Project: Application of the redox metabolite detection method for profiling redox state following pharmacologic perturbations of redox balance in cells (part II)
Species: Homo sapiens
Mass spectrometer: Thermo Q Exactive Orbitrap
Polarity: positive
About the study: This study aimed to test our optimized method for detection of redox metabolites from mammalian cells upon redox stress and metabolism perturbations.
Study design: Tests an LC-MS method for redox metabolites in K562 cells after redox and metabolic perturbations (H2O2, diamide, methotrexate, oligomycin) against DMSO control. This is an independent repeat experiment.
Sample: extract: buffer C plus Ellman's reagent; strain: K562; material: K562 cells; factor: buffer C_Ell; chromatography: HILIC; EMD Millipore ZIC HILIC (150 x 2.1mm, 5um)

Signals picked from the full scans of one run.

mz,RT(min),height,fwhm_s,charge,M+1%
283.139,8.16,1.2e5,11,-,-
270.154,8.16,1.1e5,13,-,-
243.108,8.16,1.0e5,19,-,-
169.035,8.16,8.6e4,9,-,-
393.117,8.16,8.5e4,9,-,-
100.076,8.16,8.3e4,15,-,-
177.113,8.16,6.8e4,15,-,-
344.090,8.19,1.1e6,11,1,13
279.118,8.19,4.8e5,15,-,-
361.207,8.19,3.3e5,13,-,-
276.144,8.19,2.1e5,11,-,-
117.066,8.19,1.5e5,13,-,-
328.011,8.19,1.3e5,71,-,-
375.223,8.19,1.1e5,11,-,-
186.076,8.19,1.1e5,13,-,-
150.076,8.19,1.0e5,13,-,-
291.021,8.19,9.8e4,9,-,-
523.052,8.19,9.1e4,9,-,-
246.000,8.19,7.6e4,11,-,-
200.103,8.19,7.4e4,9,-,-
269.039,8.23,9.4e5,11,-,-
398.008,8.23,4.0e5,39,-,-
395.132,8.23,3.1e5,15,-,-
245.113,8.23,2.4e5,24,-,-
565.055,8.23,2.1e5,6,-,-
466.174,8.23,9.3e4,11,-,-
521.013,8.23,8.8e4,11,-,-
488.358,8.23,8.7e4,11,-,-
334.139,8.23,8.4e4,11,-,-
399.250,8.23,8.2e4,24,-,-
160.060,8.23,7.5e4,9,-,-
212.087,8.23,7.0e4,11,-,-
212.084,8.23,6.7e4,11,-,-
220.133,8.23,5.5e4,11,-,-
259.092,8.27,9.7e5,13,1,11
260.123,8.27,3.0e5,19,-,-
694.023,8.27,1.4e5,11,-,-
365.050,8.27,1.4e5,9,-,-
330.008,8.27,9.3e4,37,-,-
120.065,8.27,8.5e4,26,-,-
142.123,8.27,5.2e4,13,-,-
90.055,8.30,6.1e5,15,-,-
70.777,8.30,4.1e5,13,-,-
70.776,8.30,2.9e5,11,-,-
411.092,8.30,2.3e5,9,-,-
322.997,8.30,2.0e5,15,-,-
185.968,8.30,2.0e5,13,-,-
332.075,8.30,1.9e5,17,-,-
165.996,8.30,1.7e5,15,-,-
256.092,8.30,1.7e5,13,-,-
318.974,8.30,1.5e5,11,-,-
531.052,8.30,1.3e5,11,-,-
272.999,8.34,9.4e5,17,-,-
229.957,8.34,8.2e5,19,-,-
262.128,8.34,5.2e5,11,-,-
211.947,8.34,4.4e5,17,-,-
120.011,8.34,3.9e5,17,-,-
254.069,8.34,2.1e5,13,-,-
344.993,8.34,2.0e5,19,-,-
301.978,8.34,1.8e5,13,-,-
183.965,8.34,1.7e5,13,-,-
732.552,8.34,1.6e5,28,-,-
330.128,8.34,1.3e5,15,-,-
325.007,8.34,1.3e5,11,-,-
976.968,8.34,1.3e5,15,-,-
139.975,8.34,1.2e5,13,-,-
79.750,8.34,1.2e5,15,-,-
537.166,8.34,1.1e5,13,-,-
400.243,8.34,9.4e4,39,-,-
680.966,8.37,1.1e6,24,1,30
190.107,8.37,8.2e5,52,-,-
241.129,8.37,7.4e5,19,-,-
284.196,8.37,6.0e5,32,-,-
264.107,8.37,5.6e5,13,-,-
625.738,8.37,5.3e5,41,1,31
227.102,8.37,3.3e5,28,-,-
106.086,8.37,3.2e5,13,-,-
260.160,8.37,3.2e5,13,-,-
552.075,8.37,2.8e5,21,1,23
147.076,8.37,2.7e5,26,-,-
210.089,8.37,2.4e5,13,-,-
428.123,8.37,2.4e5,17,-,-
194.117,8.37,2.3e5,214,-,-
235.092,8.37,1.9e5,13,-,-
189.087,8.37,1.7e5,17,-,-
391.128,8.37,1.6e5,13,-,-
703.572,8.37,1.5e5,17,-,-
510.048,8.37,1.5e5,9,-,-
298.096,8.37,1.5e5,19,-,-
405.188,8.37,1.4e5,11,-,-
172.096,8.37,1.4e5,15,-,-
787.601,8.37,1.2e5,17,1,79
374.155,8.37,1.1e5,11,-,-
462.146,8.37,1.1e5,65,-,-
231.953,8.37,1.1e5,11,-,-
181.990,8.37,1.0e5,9,-,-
223.092,8.37,9.8e4,13,-,-
382.000,8.37,9.6e4,11,-,-
154.086,8.37,9.1e4,11,-,-
225.196,8.37,7.1e4,22,-,-
322.106,8.41,7.5e5,13,-,-
474.255,8.41,3.2e5,13,-,-
129.066,8.41,2.5e5,13,-,-
252.144,8.41,2.4e5,13,-,-
294.054,8.41,1.4e5,76,-,-
295.018,8.41,1.1e5,9,-,-
286.139,8.44,1.1e6,19,1,12
253.102,8.44,1.0e6,11,-,-
228.144,8.44,9.3e5,11,-,-
563.110,8.44,4.5e5,15,-,-
192.086,8.44,2.7e5,13,-,-
383.399,8.44,2.3e5,26,-,-
221.042,8.44,2.0e5,24,-,-
236.112,8.44,2.0e5,15,-,-
139.050,8.44,1.8e5,15,-,-
244.117,8.44,1.7e5,15,-,-
179.106,8.44,1.3e5,52,-,-
364.063,8.48,1.0e6,13,-,-
129.055,8.48,1.0e6,13,-,-
233.063,8.48,9.5e5,15,-,-
231.097,8.48,6.9e5,19,-,-
147.065,8.48,6.8e5,13,-,-
219.097,8.48,6.0e5,13,-,-
351.158,8.48,5.9e5,15,-,-
194.084,8.48,5.3e5,21,-,-
192.065,8.48,5.2e5,11,-,-
238.092,8.48,5.1e5,11,-,-
200.113,8.48,4.7e5,9,-,-
255.118,8.48,4.7e5,13,-,-
286.149,8.48,4.0e5,9,-,-
228.107,8.48,3.7e5,11,-,-
349.099,8.48,3.6e5,17,-,-
111.044,8.48,3.6e5,13,-,-
950.820,8.48,3.1e5,9,-,-
202.035,8.48,2.9e5,9,-,-
346.124,8.48,2.8e5,15,-,-
294.117,8.48,2.8e5,13,-,-
330.058,8.48,2.5e5,11,-,-
89.107,8.48,2.4e5,19,-,-
260.171,8.48,1.6e5,13,-,-
391.284,8.48,1.6e5,30,-,-
174.076,8.48,1.6e5,9,-,-
244.190,8.48,1.5e5,71,-,-
252.997,8.48,1.3e5,71,-,-
191.102,8.51,1.0e6,13,-,-
146.045,8.51,9.8e5,13,-,-
362.968,8.51,9.3e5,15,-,-
209.077,8.51,9.2e5,13,-,-
156.029,8.51,6.9e5,13,-,-
299.134,8.51,6.1e5,11,-,-
144.029,8.51,5.9e5,13,-,-
337.160,8.51,5.2e5,11,-,-
513.125,8.51,4.9e5,11,-,-
223.081,8.51,4.4e5,11,-,-
147.029,8.51,4.2e5,9,-,-
257.066,8.51,4.1e5,11,-,-
159.051,8.51,3.9e5,9,-,-
111.008,8.51,3.9e5,13,-,-
702.948,8.51,3.2e5,26,-,-
233.026,8.51,3.1e5,11,-,-
167.034,8.51,2.7e5,9,-,-
302.070,8.51,2.6e5,11,-,-
258.117,8.51,2.3e5,9,-,-
115.039,8.51,2.2e5,9,-,-
233.046,8.51,2.1e5,9,-,-
181.033,8.51,1.8e5,13,-,-
128.070,8.51,1.8e5,17,-,-
187.060,8.51,1.8e5,11,-,-
169.049,8.51,1.7e5,9,-,-
307.026,8.51,1.7e5,9,-,-
119.085,8.51,1.7e5,80,-,-
308.121,8.51,1.5e5,13,-,-
160.060,8.51,1.4e5,13,-,-
234.108,8.51,1.3e5,9,-,-
230.095,8.55,1.0e6,17,-,-
109.028,8.55,1.0e6,11,-,-
497.059,8.55,9.6e5,11,-,-
287.043,8.55,9.1e5,13,-,-
178.071,8.55,8.3e5,11,-,-
391.052,8.55,7.4e5,11,-,-
264.053,8.55,6.9e5,9,-,-
283.049,8.55,6.6e5,13,-,-
386.145,8.55,5.8e5,11,-,-
148.060,8.55,5.4e5,15,-,-
204.086,8.55,4.9e5,11,-,-
230.113,8.55,4.5e5,15,-,-
317.181,8.55,3.7e5,13,-,-
360.139,8.55,3.7e5,11,-,-
99.044,8.55,3.5e5,11,-,-
181.037,8.55,3.4e5,11,-,-
389.055,8.55,3.2e5,9,-,-
289.040,8.55,2.8e5,9,-,-
213.094,8.55,2.6e5,13,-,-
191.066,8.55,2.4e5,17,-,-
313.175,8.55,2.2e5,21,-,-
344.040,8.55,2.0e5,11,-,-
607.058,8.55,1.8e5,9,-,-
173.056,8.55,1.7e5,13,-,-
171.138,8.55,1.7e5,78,-,-
399.144,8.55,1.3e5,9,-,-
